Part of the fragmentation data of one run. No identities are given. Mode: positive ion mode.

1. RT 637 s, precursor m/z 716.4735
picco 716.4727: 100
picco 714.9516: 2
picco 713.6006: 1
picco 704.6979: 1
picco 704.4526: 1
picco 704.2009: 1
picco 703.9473: 1
picco 682.1816: 1
picco 681.9351: 1
picco 668.4409: 1
picco 668.1114: 2
picco 667.7769: 3
picco 667.4402: 2
picco 209.0728: 1
picco 137.0544: 1
picco 123.0391: 1

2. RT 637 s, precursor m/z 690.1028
picco 687.4575: 7
picco 687.1240: 9
picco 686.7850: 9
picco 671.4291: 6
picco 671.1780: 6
picco 670.9246: 6
picco 668.7779: 11
picco 668.4445: 28
picco 668.1114: 60
picco 667.7750: 100
picco 667.4409: 94

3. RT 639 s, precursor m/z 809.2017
picco 809.2015: 100
picco 807.6307: 1
picco 807.5133: 1
picco 807.2551: 1
picco 807.1307: 1
picco 806.8690: 1
picco 806.7540: 1
picco 806.5218: 1
picco 764.8370: 1
picco 760.5010: 1
picco 731.4828: 1
picco 730.8156: 1
picco 195.0951: 1
picco 123.0397: 1

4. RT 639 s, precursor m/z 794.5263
picco 794.5263: 100
picco 783.4932: 1
picco 775.1793: 1
picco 746.4922: 1
picco 746.1605: 1
picco 745.8283: 2
picco 745.4945: 1
picco 731.1600: 1
picco 716.8141: 1
picco 716.4831: 1
picco 716.1360: 1
picco 226.9477: 1
picco 197.0750: 1

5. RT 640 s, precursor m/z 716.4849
picco 716.4852: 100
picco 714.9621: 1
picco 668.1190: 1
picco 667.7878: 1
picco 123.0406: 1

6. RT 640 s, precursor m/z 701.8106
picco 701.8090: 100
picco 699.9659: 1
picco 699.5920: 2
picco 699.4772: 1
picco 698.6454: 1
picco 682.9481: 1
picco 682.6960: 3
picco 682.4504: 6
picco 682.1987: 6
picco 681.9495: 3
picco 670.9415: 1
picco 329.1568: 1
picco 255.1202: 1
picco 226.9515: 3
picco 197.0777: 1
picco 195.0982: 1
picco 181.0825: 1
picco 123.0407: 1

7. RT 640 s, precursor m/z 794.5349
picco 794.5341: 100
picco 746.1711: 1
picco 745.8401: 1
picco 745.5011: 1
picco 716.8203: 1

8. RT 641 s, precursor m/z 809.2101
picco 809.2098: 100
picco 807.5151: 1
picco 807.4040: 1
picco 806.6662: 1
picco 806.2917: 1
picco 794.5385: 1
picco 794.1989: 1
picco 789.5156: 1
picco 788.8712: 1
picco 765.8499: 1
picco 765.5135: 1
picco 765.1808: 2
picco 764.8452: 2
picco 197.0768: 1
picco 165.0858: 1
picco 137.0565: 1
picco 123.0418: 1

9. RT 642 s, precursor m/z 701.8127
picco 701.8116: 100
picco 699.6074: 1
picco 699.4778: 1
picco 698.6220: 1
picco 682.9481: 1
picco 682.7028: 1
picco 682.4518: 3
picco 682.2014: 3
picco 681.9518: 2
picco 671.1954: 1
picco 670.9434: 1
picco 329.1567: 1
picco 255.1192: 1
picco 226.9524: 1
picco 197.0775: 1
picco 195.0987: 1
picco 123.0405: 1

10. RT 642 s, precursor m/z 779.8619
picco 779.8613: 100
picco 778.1267: 1
picco 777.8683: 1
picco 763.0000: 1
picco 762.5007: 1
picco 731.4970: 1
picco 731.1619: 1
picco 730.8307: 1
picco 716.4802: 1
picco 226.9514: 1
picco 123.0413: 1

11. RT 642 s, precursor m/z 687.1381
picco 687.1370: 100
picco 685.5690: 2
picco 685.4398: 4
picco 685.3579: 1
picco 671.9488: 1
picco 671.6914: 3
picco 671.4449: 7
picco 671.1929: 7
picco 670.9413: 5
picco 668.4556: 1
picco 668.1248: 4
picco 667.7903: 7
picco 667.4553: 8
picco 329.1568: 2
picco 237.1080: 1
picco 181.0829: 1
picco 137.0575: 1
picco 123.0410: 2

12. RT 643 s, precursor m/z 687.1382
picco 687.1371: 100
picco 685.5701: 1
picco 685.4343: 2
picco 685.3568: 1
picco 671.9459: 1
picco 671.6984: 1
picco 671.4451: 3
picco 671.1925: 4
picco 670.9447: 2
picco 668.1267: 1
picco 667.7911: 2
picco 667.4559: 2
picco 329.1573: 1
picco 255.1203: 1
picco 195.0991: 1
picco 181.0840: 1
picco 137.0577: 1
picco 123.0415: 1

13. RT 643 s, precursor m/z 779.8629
picco 780.3320: 1
picco 780.1967: 73
picco 780.0605: 1
picco 780.0045: 1
picco 779.8618: 100
picco 779.7267: 1
picco 779.5277: 83
picco 779.1898: 1
picco 778.8550: 1
picco 778.4954: 1

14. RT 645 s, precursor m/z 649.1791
picco 649.1786: 100
picco 647.4413: 5
picco 647.3173: 2
picco 341.1578: 2
picco 329.1594: 5
picco 323.1476: 3
picco 311.1456: 2
picco 267.1199: 2
picco 255.1197: 4
picco 251.1248: 2
picco 237.1092: 2
picco 211.0934: 3
picco 197.0775: 5
picco 195.0988: 3
picco 183.0607: 2
picco 181.0844: 3
picco 179.0648: 3
picco 123.0406: 7

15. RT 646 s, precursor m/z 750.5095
picco 750.5096: 100
picco 748.6104: 1
picco 747.7534: 1
picco 747.6172: 1
picco 730.4789: 1
picco 730.2332: 1
picco 729.9809: 1
picco 718.9724: 1
picco 702.4805: 2
picco 702.1458: 3
picco 701.8090: 3
picco 701.4761: 2
picco 687.1410: 1
picco 686.8057: 1
picco 255.1208: 1
picco 226.9508: 1
picco 197.0750: 1
picco 123.0405: 1

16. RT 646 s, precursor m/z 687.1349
picco 687.1349: 100
picco 685.4438: 1
picco 671.1898: 1

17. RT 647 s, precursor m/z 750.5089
picco 750.5089: 100
picco 730.4861: 1
picco 730.2299: 1
picco 729.9779: 1
picco 702.4760: 1
picco 702.1464: 1
picco 701.8101: 2
picco 701.4767: 1

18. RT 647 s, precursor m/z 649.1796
picco 649.1779: 100
picco 647.4443: 4
picco 647.3200: 4
picco 343.1675: 3
picco 329.1572: 7
picco 311.1485: 3
picco 295.1490: 3
picco 267.1209: 3
picco 255.1198: 3
picco 251.1253: 3
picco 237.1087: 3
picco 226.9510: 3
picco 211.0891: 3
picco 209.0793: 3
picco 197.0777: 4
picco 195.0984: 4
picco 181.0815: 4
picco 123.0396: 5

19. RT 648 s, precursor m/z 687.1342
picco 687.1342: 100
picco 685.4432: 1

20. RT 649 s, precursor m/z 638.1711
picco 638.1703: 100
picco 635.3883: 3
picco 329.1549: 6
picco 311.1412: 3
picco 295.1514: 4
picco 293.1375: 3
picco 255.1203: 4
picco 237.1092: 5
picco 226.9514: 9
picco 223.0951: 5
picco 209.0780: 7
picco 197.0778: 4
picco 195.0979: 4
picco 193.0849: 3
picco 158.9622: 7
picco 137.0562: 3
picco 123.0414: 9
picco 90.9765: 3

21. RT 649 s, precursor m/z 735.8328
picco 735.8324: 100
picco 719.4699: 1
picco 719.2190: 1
picco 718.9698: 2
picco 718.7189: 2
picco 718.4695: 1
picco 688.1383: 1
picco 687.8052: 2
picco 687.4678: 5
picco 687.1337: 6
picco 686.7991: 4
picco 387.1991: 1
picco 255.1176: 1
picco 226.9492: 1
picco 197.0785: 1
picco 137.0589: 1
picco 123.0406: 1

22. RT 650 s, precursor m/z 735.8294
picco 735.8293: 100
picco 719.4703: 1
picco 719.2180: 1
picco 718.9703: 2
picco 718.7176: 1
picco 718.4680: 1
picco 688.1309: 1
picco 687.7976: 1
picco 687.4663: 3
picco 687.1321: 4
picco 686.7980: 3
picco 226.9495: 1
picco 123.0417: 1

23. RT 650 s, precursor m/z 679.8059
picco 660.4347: 46
picco 660.1818: 47
picco 659.9268: 35
picco 525.8522: 32
picco 525.3495: 39
picco 496.8253: 44
picco 496.3275: 66
picco 467.8057: 42
picco 467.3040: 100
picco 447.2893: 60
picco 438.7850: 34
picco 438.2858: 82
picco 409.7624: 50
picco 409.2632: 88
picco 389.2475: 56
picco 380.7437: 39
picco 380.2421: 57
picco 351.2244: 54

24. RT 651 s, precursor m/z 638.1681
picco 638.1672: 100
picco 635.3923: 3
picco 329.1561: 6
picco 295.1475: 3
picco 279.1168: 4
picco 267.1188: 4
picco 255.1156: 3
picco 226.9492: 11
picco 223.0911: 4
picco 211.0907: 4
picco 209.0765: 3
picco 197.0777: 4
picco 193.0808: 5
picco 181.0816: 3
picco 179.0656: 4
picco 158.9627: 5
picco 137.0567: 4
picco 123.0405: 9

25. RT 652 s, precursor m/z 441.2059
picco 439.2288: 29
picco 267.1153: 17
picco 255.1187: 27
picco 251.1206: 22
picco 251.0833: 18
picco 237.1388: 18
picco 237.1064: 57
picco 223.0946: 21
picco 209.0754: 23
picco 197.0755: 28
picco 195.0970: 28
picco 193.0813: 18
picco 183.0615: 19
picco 181.0832: 30
picco 179.0653: 19
picco 177.0871: 21
picco 137.0558: 30
picco 123.0394: 100

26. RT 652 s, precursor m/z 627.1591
picco 627.1578: 100
picco 625.3060: 4
picco 624.0213: 4
picco 329.1566: 4
picco 323.1438: 4
picco 295.1469: 4
picco 293.1302: 4
picco 255.1176: 5
picco 253.1014: 4
picco 251.1230: 4
picco 226.9483: 5
picco 209.0780: 6
picco 197.0744: 5
picco 195.0982: 7
picco 193.0808: 5
picco 181.0793: 10
picco 137.0540: 6
picco 123.0401: 8

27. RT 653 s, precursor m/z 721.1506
picco 721.1506: 100
picco 719.4708: 2
picco 719.2172: 3
picco 718.9646: 6
picco 718.7159: 6
picco 718.4618: 3
picco 708.2101: 1
picco 707.9611: 2
picco 707.7065: 2
picco 707.4606: 3
picco 702.1378: 1
picco 701.8032: 1
picco 701.4677: 2
picco 685.9431: 2
picco 685.6931: 2
picco 685.4457: 1
picco 197.0750: 1
picco 137.0550: 1

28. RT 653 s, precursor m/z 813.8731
picco 813.8749: 100
picco 811.6951: 1
picco 810.5251: 1
picco 798.8597: 1
picco 765.5079: 1
picco 765.1750: 1
picco 764.8405: 1
picco 736.1646: 1
picco 735.8197: 1
picco 735.4903: 1
picco 439.2293: 1
picco 267.1180: 1
picco 226.9476: 1
picco 200.9495: 1
picco 195.0958: 1
picco 181.0804: 1
picco 137.0546: 1
picco 123.0396: 1

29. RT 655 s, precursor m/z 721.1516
picco 721.1510: 100
picco 719.4652: 1
picco 719.2148: 1
picco 718.9669: 2
picco 718.7113: 3
picco 718.4680: 2
picco 707.9576: 1
picco 707.7054: 1
picco 707.4562: 1
picco 686.1899: 1
picco 685.9453: 1
picco 685.6931: 1
picco 685.4387: 1
picco 255.1163: 1
picco 195.0948: 1
picco 181.0805: 1
picco 123.0386: 1

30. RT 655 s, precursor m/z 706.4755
picco 706.4755: 100
picco 703.4742: 1
picco 687.7994: 1
picco 687.4638: 3
picco 687.1262: 8
picco 686.7946: 7
picco 686.4477: 1
picco 686.1977: 3
picco 685.9455: 4
picco 685.6960: 1
picco 674.9388: 1
picco 674.6877: 2
picco 329.1547: 1
picco 237.1060: 1
picco 226.9485: 2
picco 197.0760: 1
picco 193.0801: 1
picco 123.0399: 1

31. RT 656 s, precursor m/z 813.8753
picco 813.8746: 100
picco 811.7181: 1
picco 811.6337: 1
picco 810.5101: 1
picco 777.5103: 1
picco 769.5217: 1
picco 735.8286: 1
picco 255.1137: 1
picco 226.9470: 1
picco 197.0768: 1
picco 195.0971: 1
picco 193.0797: 1
picco 181.0792: 1
picco 137.0553: 1
picco 123.0387: 1

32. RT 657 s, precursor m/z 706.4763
picco 706.4761: 100
picco 687.4619: 1
picco 687.1302: 3
picco 686.7958: 3
picco 686.4506: 1
picco 686.1940: 1
picco 685.9436: 2
picco 675.1903: 1
picco 674.9371: 1
picco 674.6828: 1
picco 674.4420: 1
picco 403.1881: 1
picco 255.1169: 1
picco 226.9473: 1
picco 200.9484: 1
picco 197.0744: 1
picco 137.0544: 1
picco 123.0405: 1

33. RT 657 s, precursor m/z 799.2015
picco 799.1998: 100
picco 796.5139: 1
picco 796.3876: 1
picco 795.5331: 1
picco 295.1508: 1
picco 226.9481: 1
picco 195.0981: 1

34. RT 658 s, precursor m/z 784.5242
picco 784.5247: 100
picco 766.4952: 1
picco 736.4969: 1
picco 736.1561: 1
picco 735.8273: 2
picco 735.4943: 1
picco 721.1511: 1
picco 255.1165: 1
picco 137.0563: 1
picco 123.0393: 1

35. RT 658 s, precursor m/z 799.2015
picco 799.2000: 100
picco 797.5158: 1
picco 796.5248: 1
picco 795.5292: 1
picco 755.5103: 1
picco 721.1463: 1
picco 720.8136: 1
picco 237.1072: 1
picco 226.9486: 1
picco 181.0817: 1
picco 137.0554: 1
picco 123.0401: 1

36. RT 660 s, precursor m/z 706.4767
picco 706.8108: 68
picco 706.4764: 100
picco 706.1417: 90
picco 705.8002: 1
picco 705.4720: 1

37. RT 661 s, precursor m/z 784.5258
picco 784.5251: 100
picco 706.4793: 1
picco 706.1362: 1
picco 181.0822: 1
picco 123.0408: 1

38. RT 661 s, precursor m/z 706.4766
picco 706.8112: 66
picco 706.4769: 100
picco 706.1423: 85
picco 706.0073: 1
picco 705.4781: 1

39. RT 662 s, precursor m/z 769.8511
picco 769.8500: 100
picco 767.4976: 1
picco 767.3552: 1
picco 766.7488: 1
picco 766.5015: 1
picco 766.2469: 1
picco 755.4951: 1
picco 733.2248: 1
picco 721.4833: 1
picco 721.1523: 1
picco 720.8166: 1
picco 706.1356: 1
picco 226.9495: 1

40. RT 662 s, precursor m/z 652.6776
picco 652.6769: 100
picco 649.4426: 4
picco 351.1727: 2
picco 329.1527: 4
picco 295.1464: 3
picco 237.1070: 4
picco 226.9502: 2
picco 223.0946: 3
picco 221.1158: 2
picco 209.0765: 5
picco 207.0953: 2
picco 197.0768: 3
picco 193.0829: 3
picco 181.0818: 4
picco 179.0673: 3
picco 177.0868: 2
picco 137.0557: 4
picco 123.0412: 6

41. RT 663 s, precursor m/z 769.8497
picco 769.8505: 100
picco 767.4963: 1
picco 766.4985: 1
picco 733.4769: 1
picco 721.4848: 1
picco 721.1541: 1
picco 720.8177: 1
picco 706.1442: 1
picco 226.9501: 1
picco 123.0399: 1

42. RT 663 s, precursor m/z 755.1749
picco 755.1747: 100
picco 752.5201: 1
picco 751.5060: 1
picco 735.4942: 1
picco 722.4738: 1
picco 722.2131: 1
picco 707.8161: 1
picco 707.4791: 1
picco 707.1505: 3
picco 706.8107: 6
picco 706.4763: 6
picco 706.1421: 4
picco 255.1194: 1
picco 251.1237: 1
picco 181.0813: 1
picco 123.0395: 1

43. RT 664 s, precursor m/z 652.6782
picco 652.6769: 100
picco 649.4432: 3
picco 367.1659: 3
picco 345.1441: 2
picco 329.1563: 4
picco 267.1167: 3
picco 255.1163: 4
picco 237.1087: 6
picco 223.0901: 3
picco 209.0762: 3
picco 207.0960: 2
picco 197.0769: 3
picco 195.0976: 3
picco 193.0811: 4
picco 181.0819: 3
picco 179.0660: 3
picco 137.0558: 3
picco 123.0405: 7

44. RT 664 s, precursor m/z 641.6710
picco 641.6711: 100
picco 639.4028: 4
picco 639.3188: 4
picco 367.1622: 3
picco 341.1535: 3
picco 325.1555: 3
picco 267.1197: 5
picco 255.1186: 5
picco 253.1008: 4
picco 251.1215: 4
picco 237.1099: 3
picco 223.0922: 3
picco 209.0772: 6
picco 195.0975: 4
picco 193.0822: 4
picco 181.0831: 9
picco 137.0578: 4
picco 123.0397: 8

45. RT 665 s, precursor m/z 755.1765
picco 755.1753: 100
picco 753.6565: 1
picco 722.4636: 1
picco 707.4789: 1
picco 707.1483: 1
picco 706.8120: 4
picco 706.4770: 4
picco 706.1434: 2
picco 226.9474: 1
picco 195.0974: 1
picco 137.0564: 1
picco 123.0387: 1

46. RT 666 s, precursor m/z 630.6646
picco 630.6657: 100
picco 385.1805: 5
picco 341.1519: 4
picco 329.1519: 13
picco 325.1607: 5
picco 313.1624: 7
picco 255.1167: 6
picco 237.1096: 8
picco 226.9474: 8
picco 211.0948: 4
picco 209.0751: 9
picco 197.0772: 7
picco 195.0956: 8
picco 193.0790: 6
picco 181.0806: 8
picco 179.0661: 5
picco 137.0555: 7
picco 123.0404: 15

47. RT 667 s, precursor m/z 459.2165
picco 457.3177: 20
picco 457.2451: 18
picco 329.1530: 15
picco 325.1618: 19
picco 311.1405: 16
picco 269.1349: 16
picco 255.1200: 36
picco 237.1070: 15
picco 223.0904: 14
picco 209.0759: 27
picco 197.0766: 41
picco 195.0981: 19
picco 193.0826: 23
picco 183.0612: 33
picco 181.0805: 20
picco 177.0884: 17
picco 137.0557: 42
picco 123.0401: 100

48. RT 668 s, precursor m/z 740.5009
picco 740.5012: 100
picco 738.4973: 1
picco 737.4998: 2
picco 722.7195: 1
picco 722.4755: 2
picco 722.2220: 3
picco 721.9751: 2
picco 721.1517: 1
picco 711.2195: 1
picco 295.1504: 1
picco 253.1397: 1
picco 237.1073: 1
picco 211.0921: 1
picco 209.0778: 1
picco 197.0760: 1
picco 181.0824: 1
picco 137.0540: 1
picco 123.0409: 1

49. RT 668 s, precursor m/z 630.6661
picco 630.6661: 100
picco 627.5576: 5
picco 627.5248: 4
picco 329.1551: 12
picco 313.1591: 5
picco 309.1299: 4
picco 255.1159: 8
picco 253.1391: 4
picco 237.1064: 5
picco 226.9480: 6
picco 211.0959: 5
picco 209.0755: 5
picco 197.0771: 9
picco 193.0822: 5
picco 183.0609: 5
picco 181.0798: 5
picco 137.0568: 6
picco 123.0403: 11

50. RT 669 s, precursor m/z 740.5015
picco 740.5017: 100
picco 738.5008: 1
picco 737.4954: 1
picco 722.7254: 1
picco 722.4750: 1
picco 722.2222: 2
picco 721.9763: 1
picco 237.1078: 1
picco 195.0982: 1
picco 193.0817: 1
picco 137.0558: 1
picco 123.0406: 1

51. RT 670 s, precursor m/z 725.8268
picco 725.8262: 100
picco 722.9744: 1
picco 722.7206: 3
picco 722.4718: 3
picco 722.2218: 3
picco 711.7128: 2
picco 711.4656: 2
picco 711.2145: 3
picco 710.9671: 2
picco 707.1512: 2
picco 706.8126: 3
picco 706.4766: 6
picco 706.1462: 6
picco 689.4504: 1
picco 689.2048: 1
picco 686.4334: 3
picco 685.4332: 6
picco 123.0412: 1

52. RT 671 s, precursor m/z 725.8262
picco 725.8261: 100
picco 722.9805: 1
picco 722.7243: 1
picco 722.4744: 2
picco 722.2243: 1
picco 711.7133: 1
picco 711.4696: 1
picco 711.2137: 2
picco 710.9642: 1
picco 706.8152: 1
picco 706.4799: 2
picco 706.1487: 2
picco 689.7047: 1
picco 689.4573: 1
picco 689.2049: 1
picco 686.4374: 2
picco 685.4294: 4
picco 255.1194: 1

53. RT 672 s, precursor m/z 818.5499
picco 818.5500: 100
picco 816.5342: 1
picco 816.0532: 1
picco 815.8559: 1
picco 815.7287: 1
picco 815.5627: 1
picco 815.0587: 1
picco 803.5391: 1
picco 798.8631: 1
picco 255.1208: 1
picco 253.1030: 1
picco 237.1079: 1
picco 197.0775: 1
picco 195.0962: 1
picco 181.0805: 1
picco 137.0561: 1
picco 123.0403: 1

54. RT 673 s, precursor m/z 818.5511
picco 818.5505: 100
picco 816.3860: 1
picco 815.5497: 1
picco 815.0582: 1
picco 774.5242: 1
picco 774.1929: 1
picco 725.8268: 1
picco 329.1575: 1
picco 309.1670: 1
picco 255.1169: 1
picco 253.1053: 1
picco 237.1059: 1
picco 226.9482: 1
picco 197.0773: 1
picco 193.0838: 1
picco 181.0826: 1
picco 137.0553: 1
picco 123.0413: 1

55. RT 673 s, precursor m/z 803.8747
picco 803.8757: 100
picco 801.6234: 1
picco 801.5146: 1
picco 801.3979: 1
picco 755.5101: 1
picco 755.1804: 2
picco 754.8393: 1
picco 740.1631: 1
picco 726.1548: 1
picco 725.8205: 1
picco 387.1950: 1
picco 255.1194: 1
picco 237.1072: 1
picco 226.9498: 1
picco 197.0757: 1
picco 123.0409: 1

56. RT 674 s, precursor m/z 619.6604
picco 619.6594: 100
picco 617.4644: 4
picco 558.0161: 9
picco 540.0016: 21
picco 477.9854: 10
picco 475.9929: 10
picco 455.9836: 5
picco 329.1559: 10
picco 313.1598: 5
picco 255.1154: 6
picco 251.1242: 4
picco 237.1068: 5
picco 209.0753: 5
picco 197.0762: 9
picco 195.0980: 4
picco 181.0818: 8
picco 137.0558: 5
picco 123.0411: 12

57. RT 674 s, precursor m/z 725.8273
picco 725.8271: 100
picco 722.4718: 1
picco 686.4376: 1
picco 685.4344: 2

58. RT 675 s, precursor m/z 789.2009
picco 789.2001: 100
picco 787.6268: 1
picco 787.5300: 1
picco 786.5302: 1
picco 770.0034: 1
picco 769.5086: 1
picco 741.1693: 1
picco 740.8420: 2
picco 740.5012: 4
picco 740.1674: 2
picco 725.8289: 1
picco 725.4967: 1
picco 329.1576: 1
picco 255.1158: 1
picco 226.9495: 1
picco 195.0975: 1
picco 137.0543: 1
picco 123.0413: 2

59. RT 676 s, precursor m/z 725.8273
picco 725.8277: 100
picco 686.4397: 1
picco 685.4340: 1

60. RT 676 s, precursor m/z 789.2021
picco 789.2011: 100
picco 787.6620: 1
picco 787.4435: 1
picco 787.0420: 1
picco 786.5341: 1
picco 786.0585: 1
picco 785.5167: 1
picco 741.1757: 1
picco 740.8365: 2
picco 740.5005: 2
picco 740.1686: 2
picco 725.8266: 1
picco 725.4936: 1
picco 255.1208: 1
picco 197.0754: 1
picco 195.0986: 1
picco 137.0555: 1
picco 123.0413: 1

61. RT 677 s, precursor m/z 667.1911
picco 667.1898: 100
picco 665.4448: 3
picco 665.3287: 3
picco 329.1563: 3
picco 311.1455: 4
picco 309.1333: 3
picco 295.1489: 4
picco 255.1185: 4
picco 237.1064: 4
picco 226.9480: 5
picco 209.0764: 5
picco 197.0762: 5
picco 195.0978: 3
picco 181.0817: 6
picco 179.0652: 3
picco 158.9626: 3
picco 137.0562: 5
picco 123.0410: 9

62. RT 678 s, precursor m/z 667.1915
picco 667.1907: 100
picco 351.1786: 3
picco 329.1573: 4
picco 325.1602: 3
picco 311.2939: 3
picco 255.1190: 5
picco 237.1104: 5
picco 223.0936: 3
picco 221.1157: 3
picco 209.0777: 3
picco 197.0769: 4
picco 193.0823: 4
picco 181.0822: 5
picco 179.0645: 4
picco 177.0881: 3
picco 158.9625: 3
picco 137.0568: 4
picco 123.0402: 9

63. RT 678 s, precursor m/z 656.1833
picco 656.1848: 100
picco 351.1737: 4
picco 329.1575: 5
picco 323.1456: 4
picco 311.1466: 4
picco 295.1511: 4
picco 253.1353: 4
picco 253.1019: 4
picco 237.1069: 5
picco 223.0937: 5
picco 209.0788: 6
picco 197.0765: 5
picco 195.0970: 5
picco 193.0797: 4
picco 181.0828: 9
picco 179.0672: 6
picco 137.0553: 8
picco 123.0395: 9

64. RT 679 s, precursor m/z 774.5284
picco 774.5265: 100
picco 771.6565: 1
picco 758.9954: 1
picco 758.7457: 1
picco 758.4949: 1
picco 737.4907: 1
picco 726.8307: 1
picco 726.4978: 4
picco 726.1618: 5
picco 725.8295: 7
picco 725.4916: 6
picco 329.1594: 1
picco 271.1131: 1
picco 255.1201: 1
picco 226.9511: 1
picco 197.0762: 1
picco 137.0575: 1
picco 123.0407: 1

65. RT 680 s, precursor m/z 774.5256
picco 774.5259: 100
picco 772.5253: 1
picco 771.6431: 1
picco 758.9953: 1
picco 736.7378: 1
picco 726.8307: 1
picco 726.4959: 2
picco 726.1608: 4
picco 725.8278: 6
picco 725.4937: 4
picco 237.1088: 1
picco 226.9508: 1
picco 209.0756: 1
picco 197.0789: 1
picco 195.0973: 1
picco 181.0816: 1
picco 123.0401: 1

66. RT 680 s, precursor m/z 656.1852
picco 656.1839: 100
picco 369.1885: 4
picco 329.1579: 7
picco 313.1632: 5
picco 311.1425: 4
picco 295.1494: 4
picco 267.1196: 4
picco 255.1203: 6
picco 251.1258: 5
picco 237.1071: 6
picco 209.0775: 7
picco 197.0781: 5
picco 195.0997: 5
picco 193.0818: 5
picco 183.0607: 4
picco 181.0810: 7
picco 137.0562: 7
picco 123.0410: 12

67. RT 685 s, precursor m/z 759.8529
picco 759.8516: 100
picco 758.0399: 1
picco 757.6585: 1
picco 757.5109: 1
picco 757.3710: 1
picco 757.0113: 1
picco 756.4908: 1
picco 725.9819: 1
picco 725.7245: 1
picco 385.1780: 1
picco 329.1567: 1
picco 267.1201: 1
picco 237.1087: 1
picco 226.9511: 1
picco 209.0767: 1
picco 197.0770: 1
picco 181.0826: 1
picco 123.0407: 2

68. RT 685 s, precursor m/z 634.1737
picco 634.1721: 100
picco 329.1562: 17
picco 313.1590: 6
picco 295.1512: 5
picco 255.1181: 8
picco 251.1227: 6
picco 237.1091: 5
picco 226.9509: 16
picco 209.0772: 5
picco 197.0777: 10
picco 195.0985: 5
picco 193.0831: 6
picco 181.0836: 8
picco 179.1035: 4
picco 179.0676: 4
picco 158.9647: 8
picco 137.0563: 6
picco 123.0420: 9

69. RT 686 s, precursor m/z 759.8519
picco 759.8524: 100
picco 758.0284: 1
picco 757.5359: 1
picco 757.3769: 1
picco 757.0150: 1
picco 756.6603: 1
picco 756.5164: 1
picco 725.9789: 1
picco 385.1816: 1
picco 255.1213: 1
picco 237.1115: 1
picco 226.9485: 1
picco 197.0781: 1
picco 193.0831: 1
picco 137.0561: 1
picco 123.0422: 1

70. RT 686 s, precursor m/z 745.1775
picco 745.1768: 100
picco 743.6482: 1
picco 726.4912: 1
picco 726.2262: 1
picco 726.1611: 1
picco 725.9797: 2
picco 725.8301: 2
picco 725.7220: 1
picco 725.4874: 3
picco 387.1984: 1
picco 329.1565: 1
picco 255.1198: 1
picco 253.1045: 1
picco 226.9505: 1
picco 197.0782: 1
picco 195.0992: 1
picco 181.0823: 1
picco 123.0398: 1

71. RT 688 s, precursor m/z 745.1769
picco 745.1766: 100
picco 743.4872: 1
picco 726.2279: 1
picco 725.9761: 1
picco 725.8281: 1
picco 725.7281: 1
picco 725.4903: 1
picco 197.0772: 1
picco 195.0978: 1
picco 137.0569: 1

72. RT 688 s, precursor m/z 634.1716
picco 634.1722: 100
picco 631.4768: 4
picco 631.3254: 4
picco 329.1555: 13
picco 313.1605: 4
picco 255.1191: 8
picco 237.1076: 4
picco 226.9511: 12
picco 223.0936: 4
picco 209.0770: 6
picco 197.0779: 8
picco 195.0988: 7
picco 193.0826: 5
picco 183.0634: 3
picco 181.0823: 6
picco 158.9630: 5
picco 137.0582: 5
picco 123.0402: 11

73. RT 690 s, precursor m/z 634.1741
picco 634.1729: 100
picco 631.3420: 4
picco 329.1568: 17
picco 327.1406: 5
picco 295.1509: 5
picco 255.1181: 10
picco 253.1449: 5
picco 237.1100: 7
picco 235.1320: 4
picco 226.9503: 16
picco 209.0788: 5
picco 197.0789: 5
picco 195.0990: 4
picco 181.0823: 9
picco 179.0667: 5
picco 158.9633: 6
picco 137.0566: 8
picco 123.0410: 12

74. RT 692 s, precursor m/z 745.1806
picco 745.1805: 100
picco 123.0410: 1

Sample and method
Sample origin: Mus musculus
Acquired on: maXis
Preparation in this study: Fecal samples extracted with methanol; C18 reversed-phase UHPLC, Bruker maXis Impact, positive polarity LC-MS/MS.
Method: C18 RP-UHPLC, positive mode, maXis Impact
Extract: methanol
Material: feces
Title: SEED Mouse Fecal
Accession: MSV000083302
